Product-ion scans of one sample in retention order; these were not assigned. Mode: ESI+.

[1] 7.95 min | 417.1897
```
(417.1885, 1.000)
(385.1640, 0.075)
(357.1690, 0.071)
(339.1938, 0.060)
(399.2183, 0.054)
(339.1573, 0.054)
(357.1312, 0.053)
(399.1753, 0.051)
(371.1841, 0.046)
(353.2101, 0.045)
```

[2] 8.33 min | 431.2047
```
(431.2079, 1.000)
(343.1504, 0.088)
(371.1855, 0.084)
(399.1780, 0.065)
(353.1741, 0.062)
(385.2006, 0.057)
(353.2108, 0.054)
(339.1592, 0.052)
(387.1774, 0.049)
(413.1950, 0.049)
```

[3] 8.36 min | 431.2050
```
(431.2076, 1.000)
(353.1754, 0.090)
(399.1796, 0.076)
(371.1846, 0.070)
(339.1597, 0.063)
(343.1542, 0.061)
(385.2383, 0.053)
(311.1646, 0.046)
(293.1533, 0.046)
(367.2272, 0.046)
```

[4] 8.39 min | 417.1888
```
(417.1868, 1.000)
(385.1633, 0.069)
(339.1581, 0.059)
(357.2004, 0.059)
(357.1716, 0.057)
(339.1943, 0.056)
(297.1488, 0.051)
(325.1424, 0.051)
(399.1729, 0.050)
(373.1974, 0.044)
```

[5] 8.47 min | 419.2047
```
(419.2076, 1.000)
(387.1783, 0.083)
(341.1757, 0.078)
(327.1608, 0.076)
(359.1862, 0.067)
(299.1644, 0.058)
(135.0803, 0.056)
(383.1860, 0.054)
(313.1802, 0.048)
(295.1698, 0.046)
```

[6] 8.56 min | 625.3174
```
(437.2131, 1.000)
(625.3236, 0.926)
(211.0934, 0.300)
(227.1268, 0.143)
(415.2335, 0.058)
(189.1104, 0.046)
(589.2578, 0.046)
(441.4581, 0.026)
(249.1077, 0.025)
(381.1847, 0.025)
```

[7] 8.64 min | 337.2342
```
(337.2340, 1.000)
(127.0360, 0.022)
(277.1217, 0.021)
(309.1473, 0.020)
(263.1435, 0.017)
(295.1331, 0.014)
(291.1372, 0.014)
(309.1840, 0.014)
(249.1815, 0.012)
(267.1378, 0.011)
```

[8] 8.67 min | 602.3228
```
(208.0881, 1.000)
(296.1403, 0.224)
(584.3116, 0.146)
(359.2207, 0.142)
(602.3273, 0.074)
(363.2151, 0.074)
(566.3013, 0.064)
(97.0643, 0.048)
(260.1191, 0.041)
(168.1016, 0.035)
```

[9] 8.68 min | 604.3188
```
(210.0851, 1.000)
(586.3113, 0.352)
(298.1375, 0.222)
(359.2184, 0.143)
(208.0882, 0.112)
(209.0922, 0.101)
(568.2983, 0.091)
(363.2148, 0.078)
(97.0643, 0.073)
(194.1167, 0.042)
```

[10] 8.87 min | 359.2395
```
(359.2412, 1.000)
(299.1653, 0.049)
(341.1761, 0.039)
(341.2134, 0.032)
(281.1548, 0.031)
(327.1611, 0.029)
(267.1366, 0.024)
(313.1859, 0.023)
(257.1529, 0.022)
(299.1293, 0.020)
```

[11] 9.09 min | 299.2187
```
(299.2198, 1.000)
(239.1419, 0.019)
```

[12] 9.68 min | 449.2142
```
(449.2171, 1.000)
(421.1327, 0.188)
(426.1377, 0.180)
(444.1480, 0.173)
(413.1946, 0.040)
(403.1286, 0.037)
(413.2346, 0.021)
(245.1548, 0.019)
(433.0023, 0.018)
(134.9076, 0.018)
```

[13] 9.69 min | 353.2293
```
(293.1539, 1.000)
(279.1730, 0.883)
(335.2009, 0.842)
(307.2042, 0.690)
(293.1905, 0.649)
(199.1466, 0.569)
(321.1488, 0.551)
(123.0797, 0.532)
(279.1388, 0.529)
(297.1859, 0.520)
```

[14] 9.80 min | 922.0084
```
(922.0072, 1.000)
(789.9885, 0.196)
(677.9688, 0.157)
(565.9641, 0.125)
(453.9505, 0.071)
(545.9614, 0.041)
(183.9391, 0.040)
(433.9450, 0.039)
(440.9202, 0.037)
(84.0005, 0.037)
```

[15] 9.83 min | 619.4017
```
(619.4012, 1.000)
(278.1752, 0.127)
(87.0440, 0.090)
(130.0880, 0.050)
(494.3644, 0.049)
(333.1462, 0.048)
(144.0915, 0.047)
(521.2980, 0.046)
(104.8614, 0.046)
(446.1324, 0.044)
```

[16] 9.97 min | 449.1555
```
(421.1330, 1.000)
(426.1382, 0.452)
(444.1488, 0.402)
(403.1220, 0.218)
(383.0960, 0.116)
(449.1587, 0.100)
(408.1245, 0.052)
(365.0875, 0.027)
(381.0831, 0.023)
(367.1072, 0.022)
```

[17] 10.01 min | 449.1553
```
(421.1329, 1.000)
(426.1379, 0.286)
(403.1219, 0.261)
(444.1490, 0.232)
(383.0961, 0.151)
(133.0643, 0.131)
(449.1541, 0.072)
(408.1267, 0.033)
(421.0628, 0.026)
(367.1068, 0.026)
```

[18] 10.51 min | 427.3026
```
(427.3017, 1.000)
(247.1476, 0.011)
(328.0641, 0.010)
(315.1202, 0.009)
(276.0328, 0.007)
(301.1409, 0.007)
(250.1348, 0.007)
(384.9439, 0.006)
(331.0510, 0.006)
(167.1038, 0.006)
```

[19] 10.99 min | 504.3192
```
(300.0627, 1.000)
(90.0224, 0.965)
(258.8189, 0.954)
(392.0839, 0.917)
(202.9143, 0.907)
(427.4940, 0.907)
(209.1599, 0.890)
(212.1779, 0.884)
(67.9730, 0.853)
(58.0643, 0.841)
```

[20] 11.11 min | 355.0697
```
(91.0569, 1.000)
(285.0089, 0.711)
(355.0683, 0.704)
(303.0194, 0.460)
(268.9775, 0.322)
(286.9882, 0.251)
(114.0729, 0.174)
(73.0464, 0.082)
(304.9983, 0.058)
(109.0675, 0.041)
```

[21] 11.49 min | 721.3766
```
(721.3753, 1.000)
(371.1615, 0.320)
(372.1648, 0.284)
(373.1599, 0.102)
(601.4289, 0.026)
(390.1777, 0.014)
(389.1734, 0.014)
(374.1585, 0.013)
(602.4342, 0.009)
```

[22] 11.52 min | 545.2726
```
(545.2708, 1.000)
(371.1613, 0.156)
(425.3211, 0.049)
(427.2092, 0.017)
(338.4119, 0.010)
(167.1147, 0.010)
(410.3683, 0.010)
(514.3530, 0.010)
(440.3233, 0.010)
(176.0217, 0.010)
```

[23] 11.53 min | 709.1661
```
(709.1650, 1.000)
(118.8508, 0.010)
(702.9242, 0.010)
(566.9532, 0.009)
(105.9931, 0.009)
(400.4124, 0.008)
(465.7641, 0.008)
(208.9723, 0.008)
(438.9162, 0.008)
(190.9273, 0.008)
```

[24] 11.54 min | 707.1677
```
(707.1660, 1.000)
(371.1602, 0.101)
(199.0592, 0.074)
(107.0470, 0.056)
(697.3477, 0.055)
(144.8577, 0.052)
(68.9038, 0.052)
(185.7940, 0.049)
(358.9486, 0.047)
(529.3353, 0.046)
```

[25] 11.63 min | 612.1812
```
(357.0670, 1.000)
(355.0689, 0.654)
(239.0943, 0.580)
(91.0569, 0.503)
(356.0695, 0.407)
(299.0609, 0.405)
(301.0583, 0.352)
(167.0549, 0.323)
(241.0914, 0.271)
(285.0085, 0.219)
```

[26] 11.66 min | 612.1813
```
(357.0667, 1.000)
(355.0687, 0.597)
(239.0942, 0.571)
(91.0568, 0.473)
(299.0607, 0.401)
(356.0693, 0.377)
(301.0585, 0.318)
(167.0549, 0.314)
(241.0912, 0.247)
(285.0083, 0.217)
```

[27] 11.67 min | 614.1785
```
(357.0667, 1.000)
(359.0645, 0.669)
(241.0909, 0.527)
(91.0568, 0.518)
(301.0580, 0.457)
(358.0670, 0.440)
(239.0945, 0.405)
(167.0547, 0.309)
(356.0677, 0.270)
(240.0944, 0.258)
```

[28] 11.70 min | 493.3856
```
(493.3845, 1.000)
(433.3635, 0.327)
(381.2638, 0.040)
(413.3255, 0.035)
(472.6890, 0.024)
(185.0213, 0.016)
(132.9831, 0.015)
(270.1284, 0.014)
(429.4107, 0.014)
(246.8378, 0.014)
```

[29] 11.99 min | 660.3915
```
(124.0864, 1.000)
(537.3107, 0.213)
(467.2327, 0.160)
(397.1534, 0.065)
```

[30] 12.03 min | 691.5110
```
(691.5092, 1.000)
(183.0627, 0.109)
(449.2848, 0.059)
(463.3024, 0.040)
(645.3472, 0.040)
(509.4506, 0.033)
(531.4445, 0.033)
(441.3188, 0.028)
(379.3143, 0.024)
(655.3418, 0.022)
```

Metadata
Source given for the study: environmental samples
Mass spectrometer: Q Exactive
Setting: California Current Ecosystem, deep water (>500 m)
Material: deep seawater dissolved organic matter
Project: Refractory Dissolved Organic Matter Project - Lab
